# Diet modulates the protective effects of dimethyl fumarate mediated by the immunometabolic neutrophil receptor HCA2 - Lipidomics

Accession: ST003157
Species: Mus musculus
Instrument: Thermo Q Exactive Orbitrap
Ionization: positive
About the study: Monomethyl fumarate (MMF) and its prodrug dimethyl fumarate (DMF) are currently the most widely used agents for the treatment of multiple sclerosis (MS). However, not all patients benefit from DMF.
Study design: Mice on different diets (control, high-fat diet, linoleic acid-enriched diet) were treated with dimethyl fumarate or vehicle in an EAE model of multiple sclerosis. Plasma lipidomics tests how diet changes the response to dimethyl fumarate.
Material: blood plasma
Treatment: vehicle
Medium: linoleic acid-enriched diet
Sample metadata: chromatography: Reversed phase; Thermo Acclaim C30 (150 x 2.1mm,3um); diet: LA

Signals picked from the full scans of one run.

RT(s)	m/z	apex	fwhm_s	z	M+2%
892	962.719	5.7e6	14	1	22
892	467.408	3.8e6	14	-	-
892	1578.122	3.2e6	14	1	-
892	744.625	2.6e6	20	1	-
892	813.787	2.5e6	17	-	-
892	2298.600	2.2e6	14	-	-
892	835.747	1.5e6	17	-	-
892	1545.265	1.4e6	11	-	-
892	383.314	1.3e6	17	-	-
892	1635.320	1.2e6	17	1	-
892	1466.908	9.9e5	11	-	-
892	872.730	9.8e5	14	-	-
892	1590.119	9.1e5	14	-	-
892	1182.274	8.8e5	15	2	-
892	1619.281	8.0e5	13	-	-
892	1278.491	7.8e5	17	-	-
892	778.656	7.0e5	17	-	-
896	1652.309	5.6e6	11	1	29
896	732.589	5.5e6	15	1	-
896	1630.327	3.0e6	11	1	-
896	585.429	2.2e6	14	1	-
896	591.570	2.0e6	18	-	-
896	431.388	1.8e6	14	-	-
896	602.587	1.3e6	11	-	-
896	429.372	9.7e5	24	-	-
896	1455.257	9.5e5	18	-	-
896	754.570	9.2e5	14	-	-
896	973.647	5.9e5	24	-	-
896	1472.202	5.2e5	23	1	-
896	761.626	5.0e5	39	-	-
900	1603.309	1.3e6	22	1	58
900	639.437	1.2e6	14	-	-
900	994.724	1.0e6	10	1	-
900	890.663	7.7e5	18	-	-
900	1230.478	6.8e5	10	1	-
900	855.604	3.8e5	19	-	-
900	988.629	3.8e5	24	-	-
903	812.615	1.3e7	20	1	-
903	842.661	1.0e7	27	1	16
903	906.617	4.1e6	23	1	14
903	1622.330	3.7e6	14	-	-
903	1625.286	3.3e6	18	1	-
903	880.601	2.1e6	14	1	-
903	864.645	1.9e6	23	1	-
903	616.564	1.4e6	13	1	-
903	1599.266	1.2e6	14	-	-
903	1281.841	9.3e5	25	1	-
903	894.630	8.2e5	27	-	-
903	974.607	6.3e5	24	1	-
903	1606.273	4.3e5	16	1	-
903	594.581	3.6e5	13	-	-
903	932.633	3.5e5	10	-	-
903	948.589	2.7e5	22	-	-
906	877.638	6.2e6	13	1	13
906	756.591	2.1e6	13	1	-
906	1596.313	1.9e6	10	-	-
906	945.627	1.3e6	16	-	-
906	819.694	1.2e6	13	1	-
906	1013.613	9.7e5	16	1	-
906	826.568	7.0e5	12	-	-
906	867.611	5.8e5	16	-	-
906	750.577	4.8e5	16	-	-
906	1569.270	4.5e5	12	-	-
906	1081.600	4.4e5	18	1	-
906	771.641	4.3e5	16	-	-
906	923.604	4.2e5	22	-	-
906	962.616	3.3e5	16	-	-
906	935.596	2.3e5	16	-	-
910	800.653	1.0e7	19	1	12
910	659.522	7.3e6	27	1	10
910	782.607	6.0e6	16	1	11
910	654.567	5.3e6	27	1	-
910	641.587	1.5e6	12	-	-
910	670.635	1.3e6	12	1	-
910	854.666	1.1e6	19	-	-
910	804.588	1.0e6	12	1	-
910	815.636	6.5e5	41	-	-
910	437.362	6.1e5	19	-	-
910	675.495	5.0e5	23	-	-
910	1484.228	3.1e5	23	-	-
910	1485.176	3.0e5	16	-	-
910	856.672	2.9e5	12	-	-
910	1296.057	2.4e5	22	-	-
913	1619.328	6.6e6	12	1	69
913	1648.302	5.3e6	9	1	-
913	892.680	4.3e6	15	1	17
913	612.608	4.2e6	12	1	-
913	669.543	3.7e6	15	1	14
913	668.596	3.2e6	12	1	-
913	839.698	2.5e6	17	1	14
913	628.603	2.3e6	12	1	-
913	1469.197	2.0e6	9	-	-
913	900.651	1.9e6	11	1	16
913	648.629	1.5e6	9	1	-
913	664.588	1.4e6	12	1	-
913	646.613	1.1e6	12	1	-
913	1632.294	7.8e5	19	-	-
913	914.663	7.6e5	15	1	-
913	1480.204	7.3e5	9	-	-
913	869.730	7.1e5	9	-	-
913	836.615	5.9e5	21	1	-
913	264.268	5.2e5	9	-	-
913	1443.181	4.6e5	11	-	-
913	890.622	4.2e5	15	-	-
913	1658.308	4.1e5	25	-	-
913	754.656	4.1e5	15	-	-
913	600.607	3.8e5	9	-	-
913	1689.320	3.6e5	9	-	-
913	968.637	3.2e5	11	-	-
913	917.638	3.0e5	11	-	-
913	782.684	2.9e5	15	1	-
913	1453.203	2.4e5	13	1	-
915	685.538	4.7e6	13	1	11
915	680.583	3.1e6	13	1	17
915	1495.213	1.0e6	11	1	58
915	774.602	6.7e5	13	1	-
915	1195.841	6.7e5	11	1	27
915	519.441	6.4e5	11	-	-
915	1036.625	6.3e5	11	1	-
915	988.736	6.2e5	17	1	-
915	1217.824	6.0e5	11	1	-
915	861.684	5.3e5	21	-	-
915	1042.594	3.7e5	27	1	-
915	708.613	3.6e5	8	-	-
915	701.512	3.4e5	11	-	-
915	1104.615	2.7e5	11	-	-
915	1212.869	2.4e5	11	-	-
915	463.378	2.4e5	11	-	-
915	1172.603	2.4e5	11	-	-
921	996.743	8.4e5	14	1	28
921	920.710	3.4e5	11	1	-
923	529.462	4.2e6	11	1	9
923	671.523	2.6e6	11	1	-
923	758.607	2.3e6	14	1	12
923	666.568	2.0e6	11	1	-
923	806.614	1.2e6	16	1	-
923	1616.326	1.0e6	11	1	-
923	569.455	1.0e6	11	1	-
923	617.588	8.1e5	14	1	-
923	545.457	7.0e5	11	-	-
923	1498.938	6.3e5	14	-	-
923	473.399	6.1e5	11	-	-
923	780.590	4.7e5	14	1	-
923	555.582	4.3e5	11	-	-
923	802.574	3.1e5	14	-	-
927	604.603	7.8e6	11	1	10
927	1590.310	3.0e6	11	1	55
927	970.727	1.4e6	14	1	21
927	586.593	1.2e6	11	1	12
927	874.632	8.9e5	11	1	20
927	1010.612	4.5e5	11	1	-
927	622.614	4.5e5	17	1	-
927	602.588	3.7e5	11	1	-
927	992.709	2.6e5	9	-	-
927	864.608	2.6e5	16	1	-
927	891.625	2.3e5	20	-	-
927	942.623	2.3e5	14	-	-
929	866.664	3.6e6	16	1	-
929	850.669	3.4e6	17	1	-
929	695.559	1.8e6	13	1	13
929	654.640	1.6e6	12	1	-
929	890.663	7.4e5	25	-	-
929	888.647	7.1e5	16	1	-
929	872.651	5.8e5	15	1	-
929	690.604	5.3e5	13	1	15
929	631.528	3.9e5	15	1	-
929	636.629	3.4e5	12	1	-
932	906.261	1.2e7	10	1	77
932	837.680	4.8e6	14	1	25
932	971.644	8.0e5	19	-	-
932	657.544	3.8e5	14	1	-
932	1040.634	3.7e5	20	1	-
932	813.766	2.7e5	17	1	-
932	864.687	2.4e5	19	1	-
932	1175.605	2.4e5	22	1	-
935	647.521	3.9e6	14	1	10
935	826.669	3.1e6	25	1	13
935	642.567	2.1e6	11	1	-
935	905.668	8.8e5	16	1	14
935	663.497	4.1e5	11	1	-
935	973.657	3.3e5	16	1	-
935	644.599	3.1e5	11	-	-
937	868.680	4.1e6	25	1	17
939	711.556	6.6e5	16	1	12
939	1079.900	4.4e5	8	1	-
939	596.599	2.9e5	13	1	-
939	685.437	2.3e5	53	1	-
941	1498.939	1.0e6	11	1	39
941	1520.921	5.5e5	13	1	44
941	618.581	4.9e5	13	1	-
941	1515.966	4.3e5	13	1	43
941	706.600	3.3e5	13	1	-
943	688.623	6.1e6	13	1	11
943	666.641	4.4e6	13	1	12
943	988.739	7.0e5	13	1	20
943	648.630	6.0e5	24	1	-
943	811.668	4.0e5	20	1	-
943	704.598	2.3e5	13	1	-
946	827.703	6.1e6	17	1	16
946	789.686	2.2e6	17	1	12
